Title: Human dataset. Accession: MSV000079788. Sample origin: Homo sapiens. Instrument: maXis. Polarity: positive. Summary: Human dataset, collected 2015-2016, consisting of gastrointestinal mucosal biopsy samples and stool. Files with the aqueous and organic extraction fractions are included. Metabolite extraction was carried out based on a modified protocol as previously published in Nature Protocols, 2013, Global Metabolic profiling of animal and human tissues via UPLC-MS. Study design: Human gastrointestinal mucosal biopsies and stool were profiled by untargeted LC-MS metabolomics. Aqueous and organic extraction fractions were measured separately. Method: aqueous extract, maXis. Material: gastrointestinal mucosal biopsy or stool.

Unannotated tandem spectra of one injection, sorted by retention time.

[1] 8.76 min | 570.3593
peakList = {104.1067: 25, 105.0678: 3, 107.0898: 3, 112.0122: 3, 125.0020: 6, 131.0877: 3, 133.0852: 3, 133.1012: 3, 140.0743: 4, 170.1052: 3, 179.0423: 3, 184.0744: 100, 185.0772: 13, 185.2068: 3, 219.0130: 3, 240.0981: 3, 258.1090: 4, 313.2704: 5, 338.1361: 3, 387.2964: 4, 478.3511: 4, 496.3414: 3, 509.2648: 8, 510.2735: 4, 552.3503: 8, 553.3469: 6, 568.3519: 3, 570.3559: 14}

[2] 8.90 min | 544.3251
peakList = {98.9818: 6, 104.1037: 40, 124.9978: 5, 129.0960: 3, 146.0907: 2, 146.9774: 28, 164.9889: 3, 166.0564: 3, 176.9930: 3, 184.0680: 93, 185.0678: 4, 203.0009: 2, 221.0112: 3, 242.9181: 2, 258.1068: 4, 339.2805: 13, 340.2831: 11, 361.2643: 6, 363.2789: 4, 441.2260: 2, 457.2170: 3, 485.2502: 100, 486.2549: 28, 487.2540: 4, 488.2668: 2, 528.3285: 3, 541.3631: 3, 544.3238: 18}

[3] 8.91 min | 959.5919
peakList = {102.0530: 3, 104.1038: 16, 120.0780: 9, 129.0992: 5, 184.0678: 31, 185.0698: 4, 201.1197: 3, 253.0852: 3, 265.2470: 4, 339.2789: 34, 340.2842: 11, 419.2444: 4, 459.2450: 3, 462.2867: 12, 463.2864: 4, 480.2966: 32, 481.2970: 10, 481.3489: 3, 485.2515: 3, 496.3367: 3, 504.3359: 7, 522.3422: 100, 523.3448: 27, 524.3462: 7, 544.3236: 4, 545.3280: 4, 772.9512: 3, 773.9888: 3}

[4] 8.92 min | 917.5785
peakList = {104.1030: 34, 120.0768: 52, 129.0984: 48, 130.0613: 16, 136.0725: 21, 159.0862: 56, 181.0904: 19, 184.0665: 39, 188.1015: 15, 189.0771: 22, 229.1085: 15, 244.0834: 15, 259.0956: 18, 278.1131: 15, 286.1307: 18, 301.1263: 15, 339.2788: 100, 340.2815: 53, 420.2720: 17, 438.2865: 54, 439.2922: 19, 462.2854: 56, 480.2954: 100, 481.2956: 38, 504.3260: 19, 522.3430: 61, 544.3237: 34, 846.4421: 15}

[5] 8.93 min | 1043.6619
peakList = {104.1016: 19, 105.1047: 1, 120.0758: 2, 129.0957: 2, 184.0648: 32, 185.0678: 1, 258.0999: 1, 459.2226: 1, 504.3226: 6, 505.3264: 2, 518.3008: 1, 522.3336: 100, 523.3358: 28, 524.3409: 5, 536.3480: 1, 544.3141: 2, 545.3188: 1, 625.4260: 2, 1043.6614: 14}

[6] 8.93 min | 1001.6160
peakList = {104.1016: 12, 120.0737: 2, 124.9932: 2, 129.0951: 3, 136.0680: 2, 152.0487: 1, 159.0849: 1, 184.0646: 21, 185.0698: 2, 186.0725: 1, 233.0869: 1, 240.1252: 1, 258.0968: 3, 330.1386: 1, 339.2742: 1, 410.1767: 1, 480.3214: 5, 485.2433: 1, 504.3245: 5, 518.2990: 2, 522.2581: 1, 522.3330: 100, 522.4296: 3, 523.3364: 31, 524.3408: 7, 544.3146: 2, 634.2653: 1, 773.3221: 1}

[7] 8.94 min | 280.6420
peakList = {95.0847: 8, 102.9199: 10, 104.1028: 55, 112.9848: 35, 118.9142: 40, 136.9250: 100, 139.0247: 18, 154.9332: 53, 158.0269: 9, 158.9273: 18, 162.9394: 40, 163.0106: 12, 163.9453: 13, 166.0534: 13, 166.9359: 10, 167.0778: 11, 168.0854: 9, 172.9448: 10, 178.0694: 12, 180.9485: 18, 184.0652: 84, 185.0693: 13, 192.9480: 25, 195.0764: 11, 198.9639: 9, 210.9601: 32, 216.9708: 8, 240.0103: 9}

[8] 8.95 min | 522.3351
peakList = {104.1022: 20, 124.9939: 8, 166.0548: 2, 184.0657: 100, 185.0681: 5, 258.0988: 2, 339.2740: 4, 504.3226: 4, 522.3328: 15}

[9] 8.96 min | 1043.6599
peakList = {104.1025: 16, 105.1041: 2, 120.0732: 2, 129.0957: 1, 184.0645: 35, 185.0680: 2, 243.1213: 1, 251.0888: 1, 258.0985: 1, 339.2734: 2, 364.1316: 1, 387.1703: 1, 420.2208: 1, 485.2420: 1, 486.2423: 1, 504.3192: 8, 505.3247: 1, 522.2571: 1, 522.3326: 100, 523.3348: 35, 524.3375: 4, 536.3499: 3, 544.3132: 3, 545.3163: 1, 625.4316: 2, 626.4632: 1, 716.9069: 1, 1043.6576: 12}

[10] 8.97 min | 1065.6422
peakList = {68.9154: 5, 104.1018: 25, 120.0734: 20, 129.0953: 6, 130.0597: 8, 136.0702: 6, 184.0658: 14, 185.0758: 5, 201.1180: 5, 215.1327: 6, 226.1354: 7, 259.0991: 5, 267.1335: 5, 330.1273: 4, 339.2723: 9, 361.2545: 6, 369.3377: 5, 480.2909: 5, 485.2413: 41, 486.2479: 9, 518.2997: 6, 522.3306: 30, 523.3365: 11, 544.3135: 100, 545.3177: 29, 546.3223: 7, 1018.2163: 4, 1065.6497: 14}

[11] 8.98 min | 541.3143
peakList = {95.0872: 4, 104.1032: 43, 109.1034: 3, 121.0987: 3, 139.1122: 3, 146.9760: 16, 147.9813: 3, 171.9089: 3, 184.0689: 9, 205.0478: 3, 233.0425: 3, 240.0968: 3, 278.9276: 3, 296.0457: 3, 326.1076: 3, 339.2171: 3, 339.2808: 26, 340.2834: 6, 445.2694: 3, 475.2022: 6, 485.2505: 100, 485.3345: 4, 486.2517: 11, 504.2617: 3, 504.3384: 6, 511.7791: 3, 512.2786: 3, 522.3343: 5}

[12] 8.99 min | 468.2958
peakList = {95.0765: 5, 107.0267: 4, 109.0930: 4, 111.1112: 4, 142.0346: 5, 145.0927: 4, 155.0061: 12, 155.1773: 4, 184.0680: 4, 189.1195: 4, 210.8985: 4, 211.9709: 4, 253.2452: 10, 255.9485: 4, 266.9304: 4, 271.2591: 4, 278.9492: 5, 279.1983: 4, 296.2891: 13, 297.2972: 5, 316.7953: 4, 318.0596: 5, 327.2808: 100, 328.2825: 17, 329.2837: 7, 339.2097: 4, 341.2997: 7, 450.2991: 4}

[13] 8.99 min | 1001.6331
peakList = {104.1028: 19, 120.0766: 14, 129.0975: 20, 136.0686: 5, 141.1003: 7, 155.0743: 6, 159.0883: 6, 183.1112: 4, 184.0674: 28, 207.1024: 5, 233.0533: 6, 244.0825: 6, 286.1255: 4, 313.2671: 7, 332.1553: 5, 339.1584: 4, 403.1803: 4, 453.1678: 5, 485.2567: 6, 504.3295: 6, 522.3419: 100, 522.4620: 7, 523.3470: 40, 544.3209: 11, 773.5028: 5, 781.4065: 5, 942.1243: 5, 982.5060: 4}

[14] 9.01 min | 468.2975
peakList = {95.0853: 5, 98.9831: 9, 124.0069: 5, 152.0563: 6, 155.0089: 7, 173.0149: 11, 173.2098: 6, 179.1701: 4, 184.0674: 14, 211.0320: 5, 215.9696: 5, 227.9207: 4, 238.8985: 4, 253.2483: 7, 256.1433: 6, 265.8412: 4, 282.8514: 5, 296.2855: 24, 297.2892: 7, 327.2812: 100, 328.2827: 35, 329.2849: 5, 336.1570: 5, 339.0717: 5, 357.1317: 5, 358.1129: 5, 408.2506: 6, 410.7284: 5}

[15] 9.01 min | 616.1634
peakList = {102.0882: 8, 111.0894: 8, 130.0942: 8, 152.0563: 8, 190.9973: 9, 223.1444: 8, 258.9794: 7, 278.0942: 13, 283.0167: 9, 293.1993: 11, 305.0234: 8, 307.2145: 7, 313.1461: 36, 314.1504: 19, 314.2152: 8, 333.8612: 7, 337.0250: 8, 337.2669: 11, 340.2806: 8, 340.6731: 9, 427.0049: 7, 428.9171: 8, 467.0907: 7, 511.2509: 8, 555.1432: 8, 557.1497: 38, 614.1758: 10, 616.1637: 100}

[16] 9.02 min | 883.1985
peakList = {120.0772: 100, 129.0979: 65, 136.0706: 24, 169.1297: 14, 173.1242: 29, 184.0665: 20, 187.0655: 23, 187.1397: 26, 188.1005: 19, 199.0663: 14, 215.1331: 29, 216.0899: 22, 231.0975: 14, 233.0504: 16, 242.1441: 13, 243.1260: 14, 259.0985: 18, 277.1105: 15, 278.1174: 15, 287.0881: 13, 356.1328: 14, 356.1581: 14, 469.2220: 13, 477.2307: 13, 574.3566: 14, 716.4210: 24, 823.4968: 14, 824.4839: 15}

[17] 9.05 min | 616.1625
peakList = {120.0784: 11, 130.1010: 14, 155.1803: 13, 176.9975: 12, 233.1967: 13, 233.9167: 13, 237.1351: 16, 248.0481: 11, 255.2120: 12, 313.1506: 26, 314.1505: 23, 337.2599: 26, 353.1945: 11, 391.6582: 12, 400.2613: 11, 437.2177: 11, 440.7845: 13, 457.2351: 11, 460.8053: 12, 468.0793: 11, 469.2800: 11, 498.1371: 11, 504.3321: 11, 539.9872: 21, 554.3076: 12, 557.1520: 25, 614.0337: 11, 616.1626: 100}

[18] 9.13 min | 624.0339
peakList = {289.9438: 2, 291.9369: 1, 331.9515: 2, 333.9458: 1, 351.9578: 1, 393.9694: 4, 413.9755: 3, 415.9719: 3, 455.9872: 3, 475.9907: 5, 477.9886: 8, 478.9897: 1, 540.0051: 14, 541.0092: 2, 558.0142: 5, 622.0290: 100, 624.0325: 3}

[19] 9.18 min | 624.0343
peakList = {125.9904: 1, 331.9533: 2, 393.9692: 3, 413.9751: 2, 415.9713: 2, 455.9874: 2, 457.9813: 1, 475.9918: 3, 477.9880: 5, 540.0048: 12, 541.0054: 1, 558.0137: 5, 622.0289: 100, 624.0327: 2}

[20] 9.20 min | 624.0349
peakList = {269.9363: 1, 287.9442: 1, 289.9412: 1, 291.9361: 1, 331.9537: 3, 333.9484: 1, 352.9430: 1, 353.9562: 1, 363.2848: 1, 393.9682: 4, 413.9752: 2, 415.9720: 3, 455.9861: 4, 475.9922: 3, 477.9880: 5, 540.0050: 12, 541.0078: 2, 558.0154: 5, 622.0291: 100, 624.0341: 3}

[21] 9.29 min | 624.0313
peakList = {289.9427: 3, 331.9534: 3, 333.9473: 1, 351.9575: 1, 352.9435: 1, 353.9555: 1, 363.2895: 2, 393.9688: 4, 413.9739: 2, 415.9710: 3, 455.9870: 3, 475.9927: 4, 477.9865: 8, 540.0056: 15, 541.0082: 2, 558.0150: 5, 622.0290: 100, 624.0297: 3}

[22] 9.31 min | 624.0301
peakList = {269.9374: 1, 289.9436: 1, 331.9522: 2, 351.9581: 1, 353.9557: 1, 391.9733: 1, 393.9687: 5, 413.9751: 2, 415.9720: 2, 455.9856: 3, 475.9927: 4, 477.9885: 4, 540.0043: 13, 541.0069: 1, 558.0156: 4, 622.0288: 100, 624.0334: 3}

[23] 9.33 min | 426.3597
peakList = {85.0289: 5, 106.0718: 6, 107.9946: 5, 121.1012: 5, 135.1155: 9, 136.9246: 5, 139.1219: 6, 144.1021: 12, 149.1320: 9, 155.0880: 6, 163.1566: 6, 223.2108: 5, 235.8852: 6, 247.2475: 8, 264.2757: 5, 270.1049: 5, 275.0770: 5, 283.1870: 8, 302.0362: 5, 315.2890: 5, 319.0877: 5, 324.3334: 12, 325.3679: 6, 343.1895: 5, 364.8008: 5, 367.2852: 7, 368.2956: 12, 426.3610: 100}

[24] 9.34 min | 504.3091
peakList = {120.9644: 11, 124.0835: 8, 129.0998: 6, 133.0919: 7, 134.8589: 6, 149.1259: 9, 157.0847: 6, 162.8825: 10, 165.0869: 7, 173.0943: 6, 176.9920: 6, 181.0184: 7, 185.1470: 7, 195.0007: 23, 201.9349: 7, 285.2715: 9, 315.9742: 7, 341.3081: 39, 342.3073: 11, 364.9716: 7, 365.1464: 7, 381.3032: 8, 400.6543: 7, 443.2554: 10, 447.8866: 6, 461.2657: 100, 462.2676: 21, 504.3069: 18}

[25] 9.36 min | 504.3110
peakList = {102.0674: 5, 120.9659: 12, 159.9888: 4, 164.0123: 6, 176.9934: 6, 184.0799: 4, 195.0044: 20, 234.9101: 6, 241.0329: 5, 270.9234: 4, 279.0820: 4, 290.9417: 8, 300.1577: 5, 333.9846: 4, 341.3073: 48, 342.3105: 15, 343.3135: 5, 364.9747: 6, 381.2992: 6, 389.8240: 4, 443.2598: 15, 444.2578: 13, 461.2684: 100, 462.2722: 30, 463.2744: 9, 477.2285: 10, 495.2428: 5, 504.3095: 21}

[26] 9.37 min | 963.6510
peakList = {120.0806: 9, 121.0828: 3, 129.1014: 3, 130.0515: 2, 198.0517: 5, 207.1155: 3, 216.0646: 5, 216.0991: 3, 217.0807: 2, 242.1536: 2, 243.1354: 2, 277.1161: 2, 310.3122: 10, 311.3145: 3, 316.1081: 2, 341.3082: 93, 342.3110: 27, 343.3168: 5, 421.2748: 12, 422.2860: 2, 464.3166: 30, 465.3213: 16, 482.3289: 100, 483.3302: 25, 484.3337: 3, 485.3506: 3, 716.4525: 3, 889.5369: 3}

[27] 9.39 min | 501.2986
peakList = {95.0869: 10, 98.9874: 6, 120.9665: 10, 136.9357: 7, 154.9381: 6, 155.9974: 5, 168.9889: 6, 185.1331: 7, 195.0017: 25, 227.1288: 6, 241.1001: 6, 247.0002: 5, 285.2756: 5, 303.9106: 5, 308.9433: 11, 316.7510: 5, 327.2880: 6, 341.3046: 62, 342.3022: 8, 364.9699: 9, 381.2937: 6, 382.9869: 8, 418.1482: 5, 443.2563: 17, 461.2648: 100, 462.2724: 9, 477.2310: 16, 495.2376: 7}

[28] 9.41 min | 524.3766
peakList = {104.1073: 14, 105.1105: 1, 125.0005: 5, 166.0633: 2, 184.0747: 100, 185.0770: 5, 258.1106: 3, 339.2909: 2, 341.3076: 4, 506.3644: 4, 507.3681: 2, 524.3759: 15}

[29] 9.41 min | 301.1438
peakList = {92.8830: 17, 112.9910: 27, 118.9200: 28, 121.0153: 35, 129.0258: 17, 136.9314: 100, 137.0095: 51, 138.9880: 15, 145.1029: 15, 149.0318: 15, 153.0051: 23, 154.9427: 91, 155.0242: 19, 156.9458: 14, 162.9450: 33, 171.0101: 20, 172.9547: 24, 174.9481: 19, 180.9522: 17, 183.1053: 15, 184.0764: 29, 192.9591: 45, 203.0903: 21, 208.0117: 15, 210.9692: 36, 228.9769: 25, 237.1031: 15, 285.2334: 15}

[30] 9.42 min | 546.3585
peakList = {104.1077: 34, 113.1366: 3, 146.9816: 30, 147.0784: 4, 149.1410: 3, 153.0997: 3, 165.0903: 5, 184.0738: 8, 191.0857: 3, 207.9944: 3, 247.2084: 6, 283.1747: 4, 291.2339: 4, 314.9267: 3, 339.2873: 4, 340.8673: 3, 341.3060: 36, 342.2560: 3, 342.3105: 7, 444.2711: 3, 459.7494: 3, 483.1367: 3, 487.2838: 100, 488.2857: 24, 489.2924: 11, 507.3642: 3, 524.3876: 3, 546.3546: 29}

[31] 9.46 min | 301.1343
peakList = {104.1039: 49, 104.9764: 24, 106.0647: 28, 109.1038: 24, 112.9873: 47, 118.9191: 40, 118.9918: 25, 121.0115: 31, 136.9277: 100, 139.0253: 27, 150.8478: 22, 159.0396: 27, 162.9441: 35, 163.9477: 22, 164.0203: 25, 166.0684: 23, 167.0368: 23, 184.0691: 68, 184.1101: 29, 189.0463: 24, 192.9471: 34, 193.9647: 23, 203.0913: 53, 210.9612: 56, 221.0977: 23, 228.9723: 41, 230.9286: 25, 299.3117: 24}

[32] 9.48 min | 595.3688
peakList = {97.0994: 5, 101.0484: 5, 109.0311: 5, 135.1208: 5, 149.0155: 4, 155.0085: 6, 167.0368: 5, 173.0215: 8, 184.0676: 12, 210.1089: 4, 247.2342: 9, 248.0167: 4, 281.0490: 4, 301.1320: 4, 313.2563: 5, 315.2238: 4, 317.1131: 6, 319.2188: 9, 320.2210: 6, 337.2711: 8, 339.1009: 4, 339.2800: 33, 341.3191: 4, 484.1707: 4, 530.2383: 5, 533.4290: 4, 593.7742: 5, 595.3685: 100}

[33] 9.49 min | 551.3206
peakList = {104.1015: 7, 111.0333: 5, 115.9558: 3, 124.0728: 3, 169.9897: 3, 173.0159: 3, 180.0153: 3, 184.0611: 52, 185.0671: 7, 198.9591: 3, 199.0828: 4, 220.0257: 3, 231.9929: 3, 269.1205: 3, 274.9562: 3, 325.2167: 3, 334.0113: 3, 362.1536: 3, 363.2704: 3, 366.1479: 3, 447.2576: 4, 460.7783: 3, 465.2133: 4, 479.2172: 3, 506.3215: 3, 522.2238: 3, 524.3278: 4, 551.3207: 100}

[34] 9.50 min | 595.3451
peakList = {98.9750: 8, 109.0226: 7, 116.9920: 6, 121.0943: 4, 136.0527: 8, 149.1228: 4, 154.9999: 8, 155.0544: 5, 162.9374: 5, 184.0596: 7, 185.0588: 4, 213.0758: 6, 230.1021: 4, 263.2183: 5, 283.0340: 5, 301.1205: 6, 317.1481: 5, 319.2088: 6, 320.2744: 4, 335.0594: 6, 337.2562: 6, 339.2685: 23, 341.1072: 5, 351.9413: 4, 353.1169: 5, 415.1957: 5, 434.2393: 6, 595.3435: 100}

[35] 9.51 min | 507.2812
peakList = {98.9739: 5, 120.9559: 2, 123.1053: 2, 154.9922: 4, 155.0533: 3, 155.9996: 2, 161.1210: 2, 176.9741: 2, 194.9844: 5, 243.0952: 3, 313.2430: 2, 319.2308: 4, 337.1706: 2, 337.2387: 19, 338.2410: 5, 338.2935: 2, 339.2511: 2, 341.2701: 3, 342.2746: 3, 367.2892: 4, 381.1522: 5, 382.0555: 2, 422.1901: 2, 461.2200: 4, 462.2498: 3, 504.2627: 2, 505.2701: 3, 507.2817: 100}

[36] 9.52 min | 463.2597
peakList = {111.0290: 3, 123.1053: 3, 139.8984: 3, 142.0476: 3, 152.0379: 4, 168.8872: 2, 169.0086: 3, 178.9656: 3, 183.0803: 3, 186.0664: 5, 199.0739: 4, 215.0698: 4, 253.0673: 3, 292.2691: 4, 294.2838: 16, 295.0002: 3, 299.0872: 2, 299.1731: 2, 310.2762: 3, 313.2405: 2, 313.3017: 3, 331.9946: 2, 337.1307: 4, 369.3035: 3, 377.1594: 3, 392.2565: 4, 448.2819: 3, 463.2586: 100}

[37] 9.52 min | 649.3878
peakList = {104.0960: 9, 129.0869: 6, 130.0515: 5, 164.0784: 5, 171.9126: 4, 178.0600: 4, 184.0498: 4, 185.1501: 5, 187.1325: 4, 203.0687: 4, 231.0841: 4, 244.1138: 4, 245.0837: 4, 245.1553: 4, 247.2137: 5, 263.0776: 4, 266.0553: 4, 268.1004: 4, 305.9511: 5, 308.8493: 4, 348.2256: 5, 375.2195: 5, 428.2194: 4, 455.2333: 5, 469.7413: 4, 646.0756: 4, 646.2076: 4, 649.3856: 100}

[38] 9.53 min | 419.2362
peakList = {83.0144: 3, 107.0728: 3, 127.0243: 3, 136.9156: 3, 142.0424: 3, 152.0477: 3, 170.9731: 3, 171.0446: 3, 173.1125: 3, 204.9596: 3, 205.7715: 3, 216.9746: 3, 220.0451: 3, 221.9599: 4, 271.2087: 3, 271.8545: 3, 282.7874: 3, 289.1234: 3, 293.1046: 11, 294.1302: 3, 294.9797: 4, 311.2389: 4, 324.2141: 3, 327.9254: 3, 330.1609: 3, 333.1274: 5, 335.0694: 3, 419.2367: 100}

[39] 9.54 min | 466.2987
peakList = {97.9630: 7, 109.0598: 6, 109.0961: 6, 124.9954: 7, 133.9852: 6, 155.0004: 33, 156.9493: 8, 186.0749: 8, 277.8971: 6, 284.8893: 6, 291.2148: 6, 294.2961: 100, 294.3398: 10, 295.2984: 34, 295.3371: 9, 312.3043: 26, 312.8727: 6, 313.2519: 6, 313.3117: 7, 332.7949: 7, 337.2480: 7, 338.1555: 9, 361.3932: 9, 393.2667: 7, 448.2907: 11, 463.2713: 54, 464.2750: 64, 466.3020: 16}

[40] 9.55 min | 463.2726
peakList = {119.1582: 2, 125.0465: 2, 140.9840: 2, 142.0836: 2, 155.0872: 2, 180.9016: 3, 186.0847: 3, 215.0737: 4, 233.0990: 2, 243.1006: 2, 271.0769: 2, 282.8597: 2, 292.2731: 4, 294.2963: 30, 295.2939: 4, 312.3043: 9, 340.9452: 2, 347.7506: 2, 352.1720: 2, 366.0674: 2, 371.4036: 2, 377.1630: 2, 378.1841: 3, 392.2635: 4, 417.1293: 2, 423.3475: 2, 448.2909: 3, 463.2729: 100}

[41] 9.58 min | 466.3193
peakList = {98.9821: 4, 110.9722: 2, 133.0424: 2, 133.0808: 2, 137.1247: 2, 142.0225: 3, 147.1140: 3, 155.0041: 6, 177.0163: 2, 177.1050: 4, 266.1852: 2, 268.2908: 3, 283.1673: 4, 294.3083: 100, 295.3104: 31, 296.3114: 5, 312.3180: 28, 313.3214: 11, 314.3226: 3, 327.0214: 3, 329.0736: 2, 354.8705: 2, 392.2828: 4, 393.2823: 2, 448.3074: 7, 463.2901: 16, 464.2934: 19, 466.3184: 13}

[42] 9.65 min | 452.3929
peakList = {58.0412: 9, 107.0847: 29, 112.9981: 79, 135.0356: 9, 135.1195: 9, 149.1292: 13, 169.0239: 69, 177.1115: 15, 187.0327: 11, 191.0340: 9, 195.1191: 8, 204.0035: 9, 206.0214: 8, 239.1505: 17, 246.0807: 10, 265.2502: 13, 311.2018: 11, 319.1988: 11, 337.2723: 18, 338.2773: 9, 339.2877: 100, 340.7642: 8, 341.2997: 22, 348.1798: 9, 369.1347: 11, 369.1771: 9, 387.1548: 11, 407.3299: 12}

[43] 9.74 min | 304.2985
peakList = {115.0824: 8, 123.1153: 8, 123.1299: 10, 131.0871: 8, 133.1022: 6, 136.9245: 11, 137.8568: 8, 140.9241: 6, 147.1193: 7, 158.9741: 7, 162.9014: 8, 171.0953: 7, 175.1177: 9, 186.1367: 7, 193.8715: 7, 196.1144: 9, 198.8716: 7, 199.0005: 6, 199.0202: 7, 199.9270: 6, 201.1677: 8, 226.9299: 6, 227.8801: 8, 242.9852: 6, 244.9475: 8, 256.0910: 8, 270.2267: 10, 304.2983: 100}

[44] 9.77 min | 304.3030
peakList = {95.0860: 7, 103.0400: 7, 131.8323: 6, 141.9927: 6, 145.0672: 6, 145.1055: 7, 149.1320: 6, 157.1036: 6, 158.9776: 11, 163.0614: 6, 168.9778: 6, 169.0036: 6, 173.0957: 6, 175.0522: 6, 175.1180: 6, 175.9581: 5, 180.0797: 5, 187.9995: 6, 189.9287: 6, 190.1287: 7, 209.9206: 7, 210.9443: 6, 213.9634: 7, 242.9613: 6, 243.8980: 5, 256.9389: 6, 259.2414: 5, 304.3034: 100}

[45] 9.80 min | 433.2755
peakList = {51.9918: 12, 53.0506: 14, 94.9930: 15, 97.0989: 12, 98.9845: 14, 109.1066: 13, 111.1227: 15, 112.9996: 69, 151.0144: 11, 169.0286: 100, 169.0679: 13, 177.1652: 12, 180.1917: 11, 184.0736: 19, 198.0292: 14, 201.0534: 13, 206.0162: 11, 232.8591: 12, 337.2868: 13, 338.3009: 13, 347.1884: 20, 387.1527: 19, 389.1624: 11, 393.1844: 12, 394.9641: 11, 405.1743: 11, 430.3337: 14, 431.2865: 13}

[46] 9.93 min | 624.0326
peakList = {125.9906: 1, 269.9374: 1, 289.9428: 2, 331.9498: 2, 351.9575: 2, 393.9691: 5, 413.9738: 2, 415.9718: 2, 455.9858: 3, 475.9901: 5, 477.9873: 6, 540.0043: 14, 541.0076: 2, 558.0161: 5, 622.0281: 100, 624.0323: 2}

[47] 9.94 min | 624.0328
peakList = {125.9899: 1, 245.9355: 1, 269.9341: 1, 289.9438: 1, 290.9252: 1, 331.9547: 3, 333.9481: 1, 351.9579: 1, 353.9514: 1, 393.9680: 3, 413.9745: 2, 415.9683: 3, 455.9828: 3, 457.9829: 1, 475.9925: 3, 477.9872: 7, 540.0037: 16, 541.0051: 2, 558.0133: 5, 622.0284: 100, 624.0320: 3}

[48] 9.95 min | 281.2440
peakList = {97.0993: 18, 107.0841: 11, 112.1185: 11, 121.0241: 16, 122.0248: 10, 123.1145: 10, 125.0942: 9, 137.9688: 8, 138.9114: 11, 139.1106: 9, 149.0198: 100, 149.1340: 12, 150.0279: 16, 151.0315: 10, 154.9754: 9, 156.8892: 9, 161.1303: 8, 163.1502: 8, 165.9218: 8, 168.0307: 10, 174.8995: 8, 187.9342: 9, 189.9311: 9, 214.0937: 8, 218.9550: 8, 219.0521: 10, 221.1548: 9, 226.8940: 8}

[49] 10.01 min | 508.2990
peakList = {61.8969: 7, 95.0885: 10, 98.9811: 7, 120.0782: 7, 125.1321: 7, 129.1034: 12, 155.0065: 14, 159.1181: 6, 169.0251: 9, 173.0164: 7, 199.0289: 7, 225.1937: 8, 225.8027: 7, 240.9479: 7, 262.9550: 8, 275.7810: 7, 316.9514: 8, 327.0386: 7, 337.2703: 16, 338.0545: 7, 339.2863: 100, 340.2925: 9, 354.2786: 7, 384.1883: 7, 385.2923: 7, 417.0578: 8, 475.1818: 7, 475.2208: 7}

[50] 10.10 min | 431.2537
peakList = {109.0957: 7, 112.9996: 88, 119.0832: 7, 133.0978: 7, 139.0405: 8, 142.1043: 7, 151.0744: 7, 154.9978: 7, 169.0253: 100, 172.9885: 7, 175.0259: 9, 182.1851: 7, 187.0303: 7, 198.0402: 9, 201.1603: 7, 208.1012: 7, 214.1056: 9, 233.8972: 10, 240.9571: 8, 244.1614: 7, 259.1735: 8, 278.7700: 7, 303.2236: 7, 337.2802: 8, 342.1714: 7, 353.2579: 7, 399.9952: 9, 429.3150: 11}

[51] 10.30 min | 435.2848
peakList = {94.9888: 9, 110.9785: 5, 111.1168: 5, 112.9987: 74, 113.9997: 4, 116.0013: 4, 121.0990: 5, 130.9962: 5, 137.1320: 4, 147.1192: 5, 150.9192: 5, 155.0089: 8, 157.0810: 5, 169.0246: 100, 170.0313: 9, 207.1330: 5, 207.9463: 4, 245.2216: 6, 247.0804: 4, 251.2410: 4, 295.1948: 6, 311.2652: 5, 327.1895: 4, 339.2866: 12, 340.3462: 4, 371.7292: 4, 397.1495: 4, 415.2734: 5}
